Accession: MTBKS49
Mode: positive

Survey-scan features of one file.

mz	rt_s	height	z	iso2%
378.845	5	2.6e1	-	-
298.856	5	2.7e1	-	-
178.990	6	4.0e1	-	-
147.941	7	8.1e1	-	-
144.964	7	3.9e1	-	-
100.962	7	3.7e1	-	-
156.965	7	2.8e1	-	-
133.928	7	2.6e1	-	-
485.747	7	2.5e1	-	-
185.984	7	3.7e1	-	-
114.956	8	1.0e2	-	-
381.832	8	4.5e1	-	-
116.949	8	3.4e1	-	-
140.952	8	7.0e1	-	-
138.975	8	5.5e1	-	-
178.993	8	2.8e1	-	-
259.849	9	2.6e1	-	-
267.893	9	2.6e1	-	-
343.810	9	2.8e1	-	-
159.967	11	2.9e1	-	-
306.888	11	2.7e1	-	-
281.051	11	5.4e1	-	-
341.814	11	3.9e1	-	-
378.838	11	3.7e1	-	-
298.858	11	3.0e1	-	-
100.964	11	2.9e1	-	-
377.842	11	2.8e1	-	-
380.836	12	6.6e1	-	-
491.729	13	2.7e1	-	-
382.837	14	7.3e1	-	-
177.051	14	2.8e1	-	-
257.847	14	2.4e1	-	-
490.744	15	2.5e1	-	-
380.836	16	6.9e1	-	-
144.964	16	4.1e1	-	-
343.810	16	3.0e1	-	-
489.741	16	2.4e1	-	-
381.843	17	4.7e1	-	-
259.850	17	2.8e1	-	-
339.809	17	3.6e1	-	-
112.956	17	2.4e1	-	-
388.831	18	2.9e1	-	-
344.811	18	2.7e1	-	-
142.989	19	9.9e1	-	-
161.968	19	3.6e1	-	-
342.813	19	2.9e1	-	-
272.872	20	2.5e1	-	-
223.057	20	2.4e1	-	-
385.841	21	5.0e1	-	-
341.812	22	3.6e1	-	-
342.808	22	3.3e1	-	-
298.079	22	3.2e1	-	-
177.051	22	3.1e1	-	-
304.852	22	2.5e1	-	-
178.990	22	3.9e1	-	-
149.935	23	5.4e1	-	-
345.810	23	3.5e1	-	-
188.974	23	3.0e1	-	-
118.946	23	2.3e1	-	-
128.951	23	8.3e1	-	-
223.990	23	3.5e1	-	-
306.885	23	2.9e1	-	-
144.963	24	3.7e1	-	-
378.831	25	4.1e1	-	-
142.959	25	3.9e1	-	-
144.961	25	3.7e1	-	-
177.052	25	3.6e1	-	-
386.832	26	4.9e1	-	-
138.975	26	4.8e1	-	-
339.814	26	3.5e1	-	-
159.966	27	4.4e1	-	-
161.967	27	3.5e1	-	-
489.737	27	3.5e1	-	-
340.815	27	2.3e1	-	-
126.970	28	2.4e1	-	-
298.081	28	2.3e1	-	-
125.966	28	6.6e1	-	-
385.833	28	4.2e1	-	-
345.816	29	3.2e1	-	-
258.873	29	2.7e1	-	-
300.858	29	2.8e1	-	-
116.953	30	6.4e1	-	-
138.973	30	4.4e1	-	-
142.958	30	3.5e1	-	-
149.934	30	6.4e1	-	-
223.065	30	3.2e1	-	-
156.971	30	3.0e1	-	-
188.978	31	3.4e1	-	-
342.813	31	3.3e1	-	-
108.960	31	2.3e1	-	-
223.985	31	2.4e1	-	-
386.838	32	5.1e1	-	-
489.745	32	3.2e1	-	-
341.817	32	3.1e1	-	-
187.981	32	2.6e1	-	-
126.966	32	4.4e1	-	-
155.968	33	2.6e1	-	-
446.759	34	2.4e1	-	-
161.970	34	3.6e1	-	-
156.970	34	3.3e1	-	-
